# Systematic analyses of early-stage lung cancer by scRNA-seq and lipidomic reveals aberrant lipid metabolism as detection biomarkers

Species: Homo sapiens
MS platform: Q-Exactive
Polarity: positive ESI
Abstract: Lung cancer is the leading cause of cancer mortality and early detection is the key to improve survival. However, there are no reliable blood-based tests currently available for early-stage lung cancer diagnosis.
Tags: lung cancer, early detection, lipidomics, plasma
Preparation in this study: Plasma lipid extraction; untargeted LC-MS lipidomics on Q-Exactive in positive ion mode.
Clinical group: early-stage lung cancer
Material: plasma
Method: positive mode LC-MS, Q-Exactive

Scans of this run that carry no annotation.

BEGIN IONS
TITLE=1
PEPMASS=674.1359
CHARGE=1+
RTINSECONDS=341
616.1776 999
557.1651 415
614.1801 250
656.1697 237
617.1815 185
498.1501 185
674.1351 135
555.1686 118
558.1697 82
59.0611 82
91.9299 58
657.1759 38
521.1407 37
615.1857 35
496.1563 34
499.1558 34
616.0757 24
638.1609 24
522.1417 21
91.9350 21
594.1656 20
616.2535 19
END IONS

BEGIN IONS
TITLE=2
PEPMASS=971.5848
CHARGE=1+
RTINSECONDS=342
971.5858 999
184.0736 449
86.0971 103
693.4016 71
529.2759 66
91.9300 64
125.0002 33
369.2031 33
107.9556 31
259.1702 25
443.2411 22
719.4089 21
471.2371 21
642.3984 19
104.1070 18
694.4105 18
385.2012 17
422.4262 16
281.7036 16
END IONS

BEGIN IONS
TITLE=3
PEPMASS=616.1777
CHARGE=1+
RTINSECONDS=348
616.1772 999
557.1643 461
498.1509 295
558.1673 125
499.1548 66
497.1406 15
61.9075 15
91.9336 14
156.1814 11
59.0612 10
479.0984 10
468.8472 9
295.1208 9
91.9285 9
50.0756 7
62.9747 7
79.8790 7
END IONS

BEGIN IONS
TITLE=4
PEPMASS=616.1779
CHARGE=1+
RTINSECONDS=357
616.1771 999
557.1644 387
498.1512 306
558.1691 120
499.1541 55
497.1488 38
59.0612 18
506.6546 12
61.9074 12
442.1033 12
91.9334 12
205.0101 11
348.9717 10
300.2926 10
END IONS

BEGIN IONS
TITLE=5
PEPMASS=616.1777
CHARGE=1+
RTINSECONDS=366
616.1776 999
557.1651 502
498.1515 297
558.1661 98
499.1543 68
59.0612 29
91.9316 25
368.2448 14
164.9577 11
END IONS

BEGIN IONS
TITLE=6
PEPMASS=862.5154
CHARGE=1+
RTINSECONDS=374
184.0736 999
86.0971 189
862.5140 133
125.0004 106
91.9317 49
673.5024 36
73.0294 35
330.7543 31
284.8260 29
467.2740 28
358.0775 28
502.7372 28
240.1331 25
279.8115 24
END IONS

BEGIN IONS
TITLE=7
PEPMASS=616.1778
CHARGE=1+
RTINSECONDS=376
616.1777 999
557.1644 463
498.1502 292
558.1656 92
499.1557 28
91.9317 22
59.0611 18
90.0896 13
50.9304 10
END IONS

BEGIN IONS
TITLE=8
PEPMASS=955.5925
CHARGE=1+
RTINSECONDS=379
184.0737 999
955.5981 398
86.0971 211
125.0001 63
91.9332 44
687.8898 43
861.1367 40
91.9286 38
882.8020 38
244.1517 35
78.0697 30
END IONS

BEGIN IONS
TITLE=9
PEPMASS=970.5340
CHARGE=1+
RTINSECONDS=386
184.0736 999
86.0971 274
970.5219 108
125.0002 88
91.9294 43
91.9352 40
185.0763 31
104.1077 24
443.9499 24
71.0738 20
98.9848 20
150.9841 20
125.0746 18
END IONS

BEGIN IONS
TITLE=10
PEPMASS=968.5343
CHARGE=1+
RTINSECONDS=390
184.0737 999
86.0972 212
968.5376 169
125.0002 116
91.9340 94
91.9281 71
104.1077 29
582.6421 29
237.1102 27
562.1477 26
553.3527 23
172.2213 22
419.6818 22
71.0734 21
212.2340 20
75.9958 19
END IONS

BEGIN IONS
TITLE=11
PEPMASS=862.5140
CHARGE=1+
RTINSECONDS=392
184.0735 999
86.0971 173
862.5115 133
125.0002 100
60.0817 44
91.9334 23
185.0775 14
91.9285 12
98.9847 11
END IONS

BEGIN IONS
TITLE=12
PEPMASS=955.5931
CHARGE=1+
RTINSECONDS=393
955.5936 999
184.0737 707
91.9314 186
86.0971 159
369.2043 68
219.1750 47
125.0005 45
677.4050 41
185.0770 32
301.1782 30
443.2430 23
104.1076 23
196.8561 22
438.7084 20
116.9503 20
216.1101 20
246.1114 17
END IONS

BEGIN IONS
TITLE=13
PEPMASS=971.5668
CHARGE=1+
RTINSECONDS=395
184.0736 999
971.5634 705
86.0970 201
125.0002 128
91.9328 111
226.8976 29
583.3813 27
303.3337 26
71.0738 25
274.2152 25
80.9486 22
END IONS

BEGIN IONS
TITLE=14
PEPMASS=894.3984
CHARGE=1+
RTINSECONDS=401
656.1694 999
184.0736 651
521.1407 386
657.1729 260
638.1548 213
91.9328 182
594.1643 167
86.0971 98
125.0003 59
371.8782 58
207.7633 48
146.9992 45
228.1384 44
79.9259 37
END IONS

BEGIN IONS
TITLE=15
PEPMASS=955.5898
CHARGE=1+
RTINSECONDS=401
955.5926 999
184.0736 513
86.0971 96
219.1744 74
677.4035 66
125.0004 61
369.2035 61
301.1776 46
91.9325 32
443.2414 30
259.1696 28
703.4231 28
185.0775 24
473.2557 21
260.1736 18
678.4100 18
734.4384 16
704.4182 9
427.2480 9
104.1076 9
71.0738 9
899.5318 8
END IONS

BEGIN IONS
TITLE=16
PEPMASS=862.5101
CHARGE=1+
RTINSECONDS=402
184.0736 999
86.0971 200
862.5131 129
125.0002 112
60.0817 39
185.0764 29
104.1072 23
END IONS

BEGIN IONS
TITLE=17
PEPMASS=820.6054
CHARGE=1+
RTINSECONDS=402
184.0736 999
86.0971 172
125.0003 102
802.5967 74
784.5837 37
60.0816 36
104.1074 30
185.0764 30
803.6042 18
91.9296 12
END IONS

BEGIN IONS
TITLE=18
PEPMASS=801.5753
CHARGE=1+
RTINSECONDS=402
341.2363 999
443.2680 442
359.2472 333
323.2252 280
342.2398 104
397.2632 92
415.2735 85
755.5704 60
444.2709 51
360.2511 41
663.5199 40
681.5353 39
184.0732 31
175.0453 29
324.2294 29
59.0613 28
149.0125 27
131.0018 23
364.2536 21
177.0431 21
56.9657 19
176.0473 10
END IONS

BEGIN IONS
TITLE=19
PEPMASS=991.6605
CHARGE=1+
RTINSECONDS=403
184.0736 999
86.0971 216
125.0000 126
185.0770 69
91.9299 57
633.4442 23
104.1074 21
171.8267 13
71.0737 13
956.5216 13
473.6877 11
END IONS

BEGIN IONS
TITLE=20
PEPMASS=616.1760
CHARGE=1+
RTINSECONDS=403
616.1771 999
557.1639 446
498.1509 290
558.1664 98
499.1525 74
91.9335 39
497.1444 24
61.9078 21
337.2347 12
338.2401 8
550.4979 7
95.9041 7
61.9050 6
92.9617 6
62.0082 5
76.9982 5
END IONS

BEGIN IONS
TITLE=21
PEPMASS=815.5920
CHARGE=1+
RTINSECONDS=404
341.2366 999
457.2841 515
359.2473 342
184.0735 294
323.2245 260
342.2395 105
397.2621 77
415.2739 55
458.2899 50
86.0972 48
131.0020 35
149.0126 33
360.2502 31
91.9297 22
56.9658 17
364.2541 16
755.5760 16
125.0002 15
663.5229 15
631.4914 13
681.5422 13
112.9916 12
END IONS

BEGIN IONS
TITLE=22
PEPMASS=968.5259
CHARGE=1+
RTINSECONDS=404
184.0735 999
86.0971 188
968.5304 158
125.0001 115
185.0770 36
104.1075 34
932.5556 14
71.0739 10
END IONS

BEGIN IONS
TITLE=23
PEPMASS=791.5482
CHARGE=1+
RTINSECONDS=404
341.2365 999
184.0736 378
359.2470 342
323.2256 263
415.2730 140
342.2396 103
755.5698 99
433.2395 94
397.2627 82
663.5237 67
681.5348 67
86.0971 56
756.5672 41
125.0002 40
360.2509 39
791.5470 38
774.5712 35
149.0126 27
131.0019 25
324.2279 25
364.2523 22
416.2767 20
END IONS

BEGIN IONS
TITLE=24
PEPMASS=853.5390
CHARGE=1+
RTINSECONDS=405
495.2308 999
341.2366 356
246.9798 312
228.9692 309
184.0734 226
149.0122 135
359.2466 113
323.2263 99
131.0016 92
86.0971 76
496.2332 72
91.9288 66
91.9351 33
853.5391 32
536.2573 25
342.2416 24
341.3069 21
477.2165 19
135.0305 17
125.0004 16
571.8256 15
323.1927 14
END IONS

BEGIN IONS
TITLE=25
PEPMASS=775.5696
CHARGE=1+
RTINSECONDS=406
399.2964 999
361.2804 678
151.0004 313
184.0742 253
169.0115 251
665.5604 214
400.2971 184
343.2704 181
739.5914 165
133.0350 145
362.2826 143
91.9333 94
86.0972 65
417.3106 63
740.5968 44
721.5889 43
435.2726 42
341.3076 41
104.1076 31
200.1893 27
END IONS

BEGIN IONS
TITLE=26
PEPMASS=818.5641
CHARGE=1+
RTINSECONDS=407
341.2365 999
460.2582 700
359.2468 352
323.2252 258
342.2400 137
184.0736 114
360.2503 80
461.2635 72
91.9319 69
458.2872 68
397.2632 67
149.0120 52
415.2758 30
324.2311 29
86.0973 29
818.5642 27
459.2883 26
341.3010 26
343.2413 24
131.0016 21
71.0863 19
501.2849 18
END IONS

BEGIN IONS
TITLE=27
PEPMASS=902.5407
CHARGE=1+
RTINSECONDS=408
184.0737 999
86.0971 225
125.0003 120
91.9300 97
902.5436 75
71.0740 22
104.1080 22
185.0777 22
593.9229 16
341.2388 14
829.4954 13
456.3025 13
67.9257 12
81.0712 11
121.8447 11
102.9307 11
159.9915 11
95.0866 11
END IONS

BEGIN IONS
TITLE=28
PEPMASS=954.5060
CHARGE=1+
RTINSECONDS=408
184.0736 999
86.0972 183
954.5043 127
125.0002 108
91.9335 54
185.0774 18
707.7957 15
71.0740 15
98.9855 15
775.5322 14
810.7202 14
790.0276 14
830.8966 14
104.1078 13
117.0230 12
81.0708 11
END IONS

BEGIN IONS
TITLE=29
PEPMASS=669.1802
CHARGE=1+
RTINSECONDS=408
616.1783 999
557.1642 407
617.1824 299
91.9297 174
498.1491 135
558.1660 66
59.0611 52
591.4196 41
602.3353 38
341.2374 31
328.7903 29
54.9260 23
END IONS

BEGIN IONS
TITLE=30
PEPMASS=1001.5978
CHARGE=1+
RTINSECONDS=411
643.2931 999
184.0736 235
644.2961 152
259.1693 118
86.0971 49
125.0000 28
91.9341 17
260.1730 14
381.2964 14
91.9281 13
END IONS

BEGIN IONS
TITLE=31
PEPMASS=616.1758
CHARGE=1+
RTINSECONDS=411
616.1772 999
557.1644 497
498.1508 275
558.1660 100
91.9336 53
499.1548 53
91.9274 18
199.0210 17
61.9075 16
479.4682 10
590.2736 10
257.9352 9
354.3370 9
81.0705 9
59.0609 9
259.0457 8
189.2107 8
57.0706 8
END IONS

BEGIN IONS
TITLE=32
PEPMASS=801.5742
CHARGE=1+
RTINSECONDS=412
341.2365 999
443.2680 435
359.2470 308
323.2253 286
342.2397 109
415.2727 79
397.2634 77
755.5704 51
663.5225 49
444.2731 46
681.5362 39
149.0123 37
360.2488 35
175.0455 28
131.0020 26
442.2586 26
364.2516 21
184.0735 20
324.2303 20
112.9916 19
56.9658 19
59.0614 17
END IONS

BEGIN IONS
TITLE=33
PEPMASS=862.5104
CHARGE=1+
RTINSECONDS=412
184.0736 999
86.0971 161
125.0001 104
862.5120 80
185.0770 35
60.0816 35
104.1076 22
71.0737 17
91.9340 16
91.9281 11
END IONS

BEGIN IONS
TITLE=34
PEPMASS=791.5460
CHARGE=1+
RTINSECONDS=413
341.2365 999
359.2473 330
323.2254 262
184.0736 239
415.2735 101
342.2407 90
755.5708 83
397.2641 73
433.2390 67
681.5331 63
663.5244 53
86.0971 42
56.9657 31
791.5476 31
756.5659 28
360.2503 27
131.0019 27
489.3094 25
125.0002 24
364.2510 22
149.0127 21
774.5621 18
END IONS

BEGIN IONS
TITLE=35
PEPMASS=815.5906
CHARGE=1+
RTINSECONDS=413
341.2365 999
457.2840 493
184.0736 370
359.2473 336
323.2242 233
342.2390 81
415.2729 64
86.0969 63
397.2650 52
458.2869 52
663.5239 32
681.5292 30
91.9292 27
125.0002 17
364.2498 16
457.2189 16
56.9656 15
755.5786 15
360.2509 15
98.9759 14
324.2289 13
185.0775 11
END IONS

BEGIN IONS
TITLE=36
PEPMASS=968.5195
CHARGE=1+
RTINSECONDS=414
184.0735 999
86.0971 195
125.0001 138
968.5264 116
185.0767 39
932.5427 23
104.1076 21
71.0736 20
98.9846 18
931.5427 18
930.5473 10
END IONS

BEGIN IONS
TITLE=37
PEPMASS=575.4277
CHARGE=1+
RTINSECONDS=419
575.4272 999
59.0612 293
557.4548 75
91.9334 59
146.1279 57
261.8930 54
157.9650 49
105.0373 42
END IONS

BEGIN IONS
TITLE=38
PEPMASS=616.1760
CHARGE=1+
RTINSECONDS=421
616.1766 999
557.1631 639
498.1519 319
91.9302 127
558.1652 66
499.1575 51
59.0613 44
588.0186 37
552.8843 37
190.9032 36
64.9552 30
64.9518 24
END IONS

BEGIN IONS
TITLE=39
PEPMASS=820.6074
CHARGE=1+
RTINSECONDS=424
184.0736 999
86.0970 177
91.9314 120
124.9998 36
802.6039 32
784.5880 27
81.0708 22
60.0815 22
61.9681 21
END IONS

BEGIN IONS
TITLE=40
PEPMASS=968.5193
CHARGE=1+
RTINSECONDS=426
184.0738 999
86.0972 243
125.0003 115
91.9324 111
968.5100 96
185.0775 34
932.5242 29
71.0740 21
118.1187 20
79.9577 16
END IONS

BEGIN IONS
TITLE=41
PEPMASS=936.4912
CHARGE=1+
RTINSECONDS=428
184.0736 999
86.0971 272
91.9301 225
936.4883 194
125.0008 154
607.0801 37
463.7032 36
617.7387 34
185.0774 32
524.3845 31
174.1035 27
END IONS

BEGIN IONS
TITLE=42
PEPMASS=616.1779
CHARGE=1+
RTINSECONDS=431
616.1780 999
557.1646 433
498.1485 297
558.1643 121
91.9319 107
562.8963 31
59.0612 31
395.9828 31
598.8655 30
206.0312 28
END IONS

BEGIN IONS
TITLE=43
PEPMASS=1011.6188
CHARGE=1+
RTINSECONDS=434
1011.6155 999
219.1743 380
184.0737 294
91.9305 285
86.0972 54
124.9999 46
728.3486 34
182.9754 28
END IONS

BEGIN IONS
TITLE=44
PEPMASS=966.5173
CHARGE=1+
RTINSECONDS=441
184.0736 999
86.0970 263
125.0002 120
259.1694 102
91.9341 50
966.5265 50
260.1738 46
91.9287 46
930.5377 36
104.1076 32
526.8497 28
94.9545 24
107.0628 22
89.9740 19
71.0739 19
END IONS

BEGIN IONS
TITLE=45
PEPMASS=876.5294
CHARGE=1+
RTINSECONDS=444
184.0736 999
86.0970 194
125.0003 97
91.9321 78
71.0737 15
111.0945 13
END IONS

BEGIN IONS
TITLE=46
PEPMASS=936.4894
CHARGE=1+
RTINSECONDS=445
184.0736 999
86.0971 176
936.4901 148
125.0004 113
91.9299 58
185.0764 42
199.1512 29
494.8965 27
104.1079 26
283.3422 25
103.9969 24
79.8786 24
66.0428 23
71.0734 22
136.0754 22
END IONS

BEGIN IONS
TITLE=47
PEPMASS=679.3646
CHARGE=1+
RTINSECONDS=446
59.0613 999
91.9288 245
91.9350 102
203.0757 50
246.9637 44
459.2079 42
132.8567 40
END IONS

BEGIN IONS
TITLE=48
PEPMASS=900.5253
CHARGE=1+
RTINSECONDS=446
184.0735 999
86.0972 214
91.9327 183
124.9999 53
900.5276 52
728.7386 35
427.4275 30
END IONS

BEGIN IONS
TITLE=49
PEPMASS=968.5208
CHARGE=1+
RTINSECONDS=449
184.0735 999
86.0971 229
125.0003 123
968.5172 91
91.9327 25
185.0773 24
114.9593 18
215.1287 18
71.0740 16
351.8018 16
319.7379 16
73.9553 15
END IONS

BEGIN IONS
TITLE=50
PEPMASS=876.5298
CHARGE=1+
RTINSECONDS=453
184.0736 999
86.0972 211
876.5256 148
125.0002 113
91.9340 45
91.9287 23
104.1075 16
591.2208 15
283.8314 13
117.8459 13
69.9384 12
END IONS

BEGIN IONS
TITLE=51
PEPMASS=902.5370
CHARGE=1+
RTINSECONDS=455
184.0735 999
86.0972 192
91.9317 172
125.0003 138
902.5280 94
185.0772 71
175.0710 21
866.5551 19
150.8234 19
421.1884 19
332.2310 18
129.0719 15
74.9825 15
END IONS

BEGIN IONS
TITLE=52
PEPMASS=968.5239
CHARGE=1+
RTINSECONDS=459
184.0736 999
86.0971 194
125.0005 123
968.5301 105
185.0768 26
91.9318 25
98.9847 20
104.1071 18
617.1317 17
925.2607 17
306.0036 17
249.8487 16
550.3774 16
369.0177 16
183.9749 13
END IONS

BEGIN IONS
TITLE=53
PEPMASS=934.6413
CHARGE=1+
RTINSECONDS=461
184.0736 999
163.1118 904
259.1692 809
415.1759 736
219.1745 623
527.3012 537
260.1727 526
471.2376 504
107.0495 426
749.4241 356
693.3631 315
83.0499 248
149.0602 233
86.0969 227
731.4143 211
203.1065 183
675.3475 164
619.2885 163
637.3048 155
91.9320 151
563.2261 137
583.3660 122
END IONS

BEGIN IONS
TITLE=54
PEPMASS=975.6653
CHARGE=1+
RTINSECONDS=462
184.0736 999
86.0971 280
125.0005 155
91.9314 109
185.0770 54
358.0923 32
827.8019 31
389.9856 31
692.0941 31
545.5380 29
71.0740 29
327.7937 29
967.8079 29
110.0831 25
74.9212 25
276.0551 24
124.9927 24
100.0845 22
END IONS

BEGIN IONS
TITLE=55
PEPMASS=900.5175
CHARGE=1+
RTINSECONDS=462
184.0735 999
86.0972 343
900.5186 271
643.4875 147
125.0003 84
91.9321 84
644.4988 84
146.9823 51
737.0029 49
429.0971 47
441.5194 43
569.7307 36
END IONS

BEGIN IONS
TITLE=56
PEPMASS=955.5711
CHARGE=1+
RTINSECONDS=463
955.5715 999
184.0733 618
91.9326 283
86.0971 140
146.9825 48
866.9589 47
125.0005 42
820.0111 39
270.8334 38
END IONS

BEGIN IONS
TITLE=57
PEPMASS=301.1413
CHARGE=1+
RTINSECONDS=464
301.1418 999
106.0658 109
91.9287 42
102.0920 38
91.9343 37
135.1234 17
251.0989 16
END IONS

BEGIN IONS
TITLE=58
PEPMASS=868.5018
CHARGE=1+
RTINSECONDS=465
184.0735 999
91.9312 281
86.0974 218
868.4977 92
828.0366 65
816.3480 60
689.5740 56
387.3960 48
414.9865 47
316.8778 46
63.9084 43
188.9947 42
END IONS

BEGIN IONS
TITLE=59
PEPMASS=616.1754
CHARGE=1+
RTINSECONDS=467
616.1769 999
557.1621 503
498.1515 216
91.9333 128
558.1642 62
133.1012 50
91.9282 46
293.8999 42
321.7106 42
293.7047 41
151.9211 40
409.2724 38
287.2999 36
59.0610 36
97.9377 34
140.8143 34
END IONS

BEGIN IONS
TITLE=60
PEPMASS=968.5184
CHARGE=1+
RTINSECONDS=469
184.0736 999
86.0971 222
125.0000 177
91.9332 120
968.5087 111
185.0773 25
778.9312 24
932.5284 23
750.3931 20
496.7415 18
329.9060 17
228.1997 16
98.9855 16
END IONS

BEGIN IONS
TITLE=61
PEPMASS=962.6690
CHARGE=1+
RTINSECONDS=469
184.0737 999
962.6661 256
86.0974 223
125.0003 94
91.9304 79
248.2172 51
152.0509 48
433.7129 48
361.7955 48
451.3694 46
428.3106 46
END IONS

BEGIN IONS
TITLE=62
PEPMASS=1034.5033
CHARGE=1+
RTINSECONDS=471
184.0736 999
86.0972 255
1034.5026 161
125.0000 134
91.9305 51
514.4568 30
292.2639 27
578.0073 23
255.8263 22
149.0593 22
END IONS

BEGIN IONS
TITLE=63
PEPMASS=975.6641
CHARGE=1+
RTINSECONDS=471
184.0737 999
86.0971 320
91.9314 272
125.0001 131
975.6774 112
424.9006 31
140.8274 29
198.1269 27
71.0738 27
259.0523 27
189.9824 26
227.0698 25
END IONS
